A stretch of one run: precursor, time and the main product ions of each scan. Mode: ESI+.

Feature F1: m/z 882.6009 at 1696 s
184.017[15.9] | 283.017[12.7] | 544.439[11.9] | 616.184[10.3] | 621.503[9.3] | 622.494[57.4] | 623.630[11.2] | 627.576[48.6] | 683.565[15.7] | 795.577[40.9] | 846.567[19.0] | 847.648[8.9] | 864.501[100.0] | 865.664[45.9]

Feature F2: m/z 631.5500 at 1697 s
265.209[3.9] | 271.212[6.6] | 272.201[7.5] | 289.209[3.2] | 290.222[3.2] | 293.248[4.9] | 341.278[65.0] | 342.287[100.0] | 343.291[40.9] | 345.245[8.6] | 346.261[11.7] | 347.259[3.1] | 575.397[5.1] | 613.507[5.8]

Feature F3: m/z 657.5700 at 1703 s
201.118[20.6] | 203.116[35.1] | 204.118[20.9] | 215.122[18.7] | 267.211[17.9] | 298.212[22.9] | 316.235[18.0] | 341.281[59.1] | 342.276[63.2] | 371.279[63.8] | 372.284[100.0] | 373.279[22.6] | 582.568[17.5] | 639.540[28.6]

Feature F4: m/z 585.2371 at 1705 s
211.139[23.7] | 298.272[2.4] | 339.972[15.9] | 529.354[3.8] | 566.522[3.6] | 568.151[100.0]

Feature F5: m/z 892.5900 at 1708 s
483.214[9.4] | 501.190[29.5] | 539.278[10.4] | 557.276[32.6] | 633.284[8.3] | 651.295[25.3] | 689.400[25.2] | 707.322[82.0] | 745.451[46.1] | 763.399[100.0] | 801.500[24.5] | 819.445[47.1] | 857.599[16.3] | 874.610[9.3]

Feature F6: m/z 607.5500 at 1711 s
135.042[10.1] | 247.199[20.0] | 248.197[20.5] | 249.212[10.7] | 265.210[100.0] | 266.212[99.9] | 267.227[56.2] | 268.220[38.0] | 321.257[17.7] | 322.241[24.2] | 532.541[27.0] | 533.518[12.0] | 551.404[11.8] | 589.467[49.8]

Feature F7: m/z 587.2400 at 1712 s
211.154[17.5] | 212.226[3.6] | 213.103[3.3] | 340.013[3.0] | 341.004[2.8] | 341.997[10.7] | 531.327[2.6] | 568.707[5.0] | 570.135[100.0]

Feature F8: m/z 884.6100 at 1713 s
184.005[10.5] | 282.959[23.3] | 499.356[8.0] | 605.568[12.9] | 624.520[28.4] | 625.598[21.5] | 627.626[9.0] | 671.593[13.7] | 699.590[8.7] | 848.672[17.7] | 849.466[10.8] | 856.623[10.3] | 866.615[100.0] | 867.603[16.0]

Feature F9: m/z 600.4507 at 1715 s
203.126[4.8] | 251.234[3.6] | 263.094[8.3] | 269.209[9.2] | 270.185[8.9] | 313.251[98.2] | 314.246[72.5] | 343.285[5.0] | 387.306[3.5] | 488.268[5.4] | 543.410[21.6] | 544.391[100.0] | 582.367[40.3] | 583.402[25.0]

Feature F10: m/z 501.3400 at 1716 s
443.317[12.9] | 444.299[100.0] | 445.246[87.2] | 445.985[3.8] | 501.337[2.5]

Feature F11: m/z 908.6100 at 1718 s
517.347[9.5] | 570.476[9.4] | 626.556[10.3] | 628.595[10.3] | 647.581[16.6] | 648.580[100.0] | 650.655[46.3] | 767.686[11.7] | 862.638[8.9] | 873.738[22.3] | 878.521[9.1] | 879.668[31.2] | 890.611[83.0] | 891.747[19.5]

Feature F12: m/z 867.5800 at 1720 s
585.570[9.3] | 607.493[8.1] | 627.636[8.7] | 654.658[9.0] | 656.609[71.3] | 682.702[30.6] | 688.490[10.9] | 689.517[21.7] | 729.589[11.0] | 768.971[8.3] | 769.632[17.2] | 831.656[10.0] | 849.606[100.0] | 850.462[16.7]

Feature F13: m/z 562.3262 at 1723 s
191.084[8.2] | 206.107[28.5] | 208.108[10.8] | 224.122[14.1] | 252.119[58.2] | 255.082[25.4] | 311.150[33.3] | 328.168[72.3] | 329.231[8.0] | 503.348[8.4] | 506.299[56.7] | 516.346[100.0] | 544.427[52.1] | 545.520[12.3]

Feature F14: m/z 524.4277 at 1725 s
270.245[100.0] | 271.226[4.3] | 281.124[3.4] | 468.343[2.3] | 485.403[2.9] | 486.432[2.2] | 506.422[18.0] | 507.413[6.0]

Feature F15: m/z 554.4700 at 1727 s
270.235[1.2] | 282.144[1.2] | 295.182[1.1] | 298.267[6.4] | 299.295[8.0] | 300.296[4.4] | 332.246[1.7] | 344.309[1.1] | 498.406[10.7] | 534.508[1.4] | 535.484[14.2] | 536.483[40.2] | 537.446[2.4] | 554.465[100.0]

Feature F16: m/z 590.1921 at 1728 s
265.234[4.0] | 298.331[6.0] | 303.244[3.0] | 442.368[8.4] | 447.353[4.6] | 449.410[5.1] | 520.133[7.2] | 530.506[6.8] | 531.401[3.8] | 533.414[4.9] | 534.320[5.9] | 571.528[11.8] | 572.518[37.7] | 573.416[100.0]

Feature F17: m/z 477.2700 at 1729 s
211.069[4.2] | 341.355[6.8] | 364.270[4.2] | 365.183[5.5] | 403.261[3.3] | 420.250[24.0] | 421.239[100.0] | 431.344[4.4] | 441.353[6.4] | 442.473[4.7] | 459.371[44.1] | 460.268[11.5] | 460.947[3.6] | 462.303[11.5]

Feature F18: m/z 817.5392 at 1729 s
183.977[25.8] | 564.378[9.8] | 605.612[8.4] | 606.567[62.0] | 630.623[26.7] | 631.638[23.2] | 632.576[100.0] | 703.579[5.0] | 781.701[5.9] | 782.435[10.4] | 783.590[6.0] | 798.902[5.5] | 799.598[37.8] | 800.582[11.0]

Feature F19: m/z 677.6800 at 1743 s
183.997[3.8] | 321.319[2.1] | 322.388[3.6] | 323.316[2.2] | 338.302[50.0] | 339.324[100.0] | 340.315[55.1] | 617.460[2.0] | 621.368[5.1] | 659.605[2.7] | 660.451[3.4]

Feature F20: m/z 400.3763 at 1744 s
129.005[34.1] | 270.227[2.9] | 298.279[100.0] | 382.307[3.8]

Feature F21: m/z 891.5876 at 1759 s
298.288[14.0] | 299.368[16.3] | 505.294[14.6] | 539.417[13.0] | 583.501[9.7] | 630.626[10.6] | 631.670[84.5] | 692.560[12.1] | 706.598[100.0] | 831.592[16.6] | 835.490[13.7] | 862.658[13.6] | 873.629[70.0] | 874.637[33.8]

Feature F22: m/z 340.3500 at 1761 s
213.181[2.5] | 227.202[3.0] | 241.224[3.3] | 255.236[3.6] | 269.249[3.8] | 283.272[3.3] | 304.308[53.9] | 305.302[9.4] | 321.334[3.1] | 322.321[100.0] | 323.316[18.7]

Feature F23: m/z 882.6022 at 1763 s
184.021[10.7] | 282.960[16.7] | 544.366[14.9] | 607.606[14.6] | 621.656[12.1] | 622.577[77.3] | 623.567[12.8] | 683.629[15.1] | 795.543[32.3] | 846.591[15.2] | 847.586[10.4] | 864.494[100.0] | 865.414[25.9] | 874.017[11.4]

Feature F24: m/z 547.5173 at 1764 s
209.206[2.1] | 210.168[100.0] | 227.170[33.9] | 512.502[3.9] | 529.536[3.6] | 530.508[82.3] | 531.228[3.3]

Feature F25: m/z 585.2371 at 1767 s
211.144[24.3] | 270.254[3.9] | 297.153[4.8] | 298.275[5.3] | 325.215[2.5] | 339.987[13.8] | 374.308[2.8] | 528.329[3.5] | 529.318[17.8] | 566.502[8.5] | 568.118[100.0]

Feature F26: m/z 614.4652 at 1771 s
203.148[5.6] | 269.172[19.4] | 270.186[10.3] | 271.124[6.8] | 275.120[12.5] | 327.277[37.5] | 328.338[20.8] | 338.346[8.7] | 481.361[16.7] | 513.398[11.3] | 558.442[32.6] | 579.461[9.4] | 596.345[70.5] | 597.399[100.0]

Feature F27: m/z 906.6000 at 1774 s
283.086[14.5] | 591.447[18.7] | 630.271[16.2] | 645.477[24.0] | 646.573[100.0] | 765.278[14.3] | 819.549[18.9] | 821.632[19.8] | 846.352[22.0] | 860.640[15.2] | 870.499[16.6] | 888.633[94.7] | 889.612[54.2] | 902.625[20.0]

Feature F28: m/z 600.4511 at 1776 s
269.237[10.5] | 270.316[10.5] | 271.288[8.9] | 272.217[5.8] | 313.202[100.0] | 314.248[81.6] | 340.258[5.2] | 367.233[4.4] | 457.430[4.5] | 499.167[5.0] | 513.297[32.3] | 544.371[16.1] | 582.524[30.9] | 583.405[13.5]

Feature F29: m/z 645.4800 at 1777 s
132.071[69.3] | 133.066[22.8] | 184.017[9.6] | 341.287[20.4] | 359.271[11.7] | 360.273[18.0] | 475.306[15.1] | 589.499[27.7] | 590.511[8.1] | 609.528[13.8] | 610.590[9.2] | 627.433[100.0] | 628.583[32.0] | 645.482[70.2]

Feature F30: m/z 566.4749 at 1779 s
270.252[3.7] | 271.267[4.1] | 295.153[2.5] | 298.277[10.5] | 316.272[1.6] | 356.244[3.2] | 510.385[1.9] | 548.499[69.9] | 549.518[2.3] | 566.480[100.0]

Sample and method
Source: Homo sapiens
Instrument: LTQ Orbitrap Velos
Preparation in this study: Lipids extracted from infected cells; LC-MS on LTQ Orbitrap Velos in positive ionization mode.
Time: 12 h post-infection
Treatment: icSARS-CoV infection
Material: cells
Method: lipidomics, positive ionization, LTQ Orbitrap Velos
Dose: MOI 5
Strain: 2B4
Project: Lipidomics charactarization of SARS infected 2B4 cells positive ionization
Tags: proteomics
